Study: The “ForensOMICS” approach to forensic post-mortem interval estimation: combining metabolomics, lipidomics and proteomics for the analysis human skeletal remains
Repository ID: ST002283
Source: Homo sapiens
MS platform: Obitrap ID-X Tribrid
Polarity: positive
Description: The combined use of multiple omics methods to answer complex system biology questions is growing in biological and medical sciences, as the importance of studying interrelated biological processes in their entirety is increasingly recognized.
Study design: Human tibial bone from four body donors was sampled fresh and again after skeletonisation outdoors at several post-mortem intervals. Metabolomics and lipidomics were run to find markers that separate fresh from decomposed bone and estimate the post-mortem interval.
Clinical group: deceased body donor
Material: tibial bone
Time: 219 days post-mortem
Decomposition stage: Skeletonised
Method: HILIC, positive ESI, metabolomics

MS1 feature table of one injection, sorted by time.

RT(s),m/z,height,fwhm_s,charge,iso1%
204,612.5025,8.0e4,10,-,-
204,815.0747,7.4e4,5,-,-
204,757.0329,6.5e4,5,-,-
204,729.5894,6.4e4,10,-,-
204,572.9315,6.2e4,16,-,-
204,271.0889,6.1e4,2,-,-
204,708.5096,6.0e4,4,-,-
204,965.7147,5.7e4,4,-,-
204,554.3917,5.5e4,9,-,-
204,556.4401,5.5e4,7,-,-
204,713.0072,5.3e4,10,-,-
204,469.8613,5.3e4,4,-,-
204,842.0223,5.1e4,3,-,-
204,640.4013,5.1e4,6,-,-
204,213.1589,4.7e4,5,-,-
204,779.0460,4.4e4,6,-,-
204,185.0913,4.3e4,4,-,-
204,924.6384,4.2e4,11,-,-
204,700.4245,4.1e4,20,-,-
204,788.4763,4.0e4,6,-,-
204,994.7481,3.8e4,7,-,-
204,556.4034,3.8e4,11,-,-
204,466.4089,3.3e4,5,-,-
204,213.1225,3.0e4,9,-,-
204,125.0705,2.9e4,5,-,-
204,154.0969,2.9e4,6,-,-
204,491.3727,2.1e5,18,2,73
204,548.3915,2.1e5,12,3,94
204,483.3753,1.7e5,22,2,65
204,646.4667,1.7e5,11,-,-
204,879.6087,1.6e5,4,-,-
204,553.7232,1.4e5,5,-,-
204,563.7353,1.3e5,4,-,-
204,788.6067,1.3e5,7,1,54
204,836.5859,1.2e5,5,-,-
204,568.7327,1.2e5,4,3,52
204,533.3387,1.1e5,4,-,-
204,858.5993,1.1e5,4,-,-
204,539.3822,1.1e5,7,-,-
204,254.1588,1.1e5,5,-,-
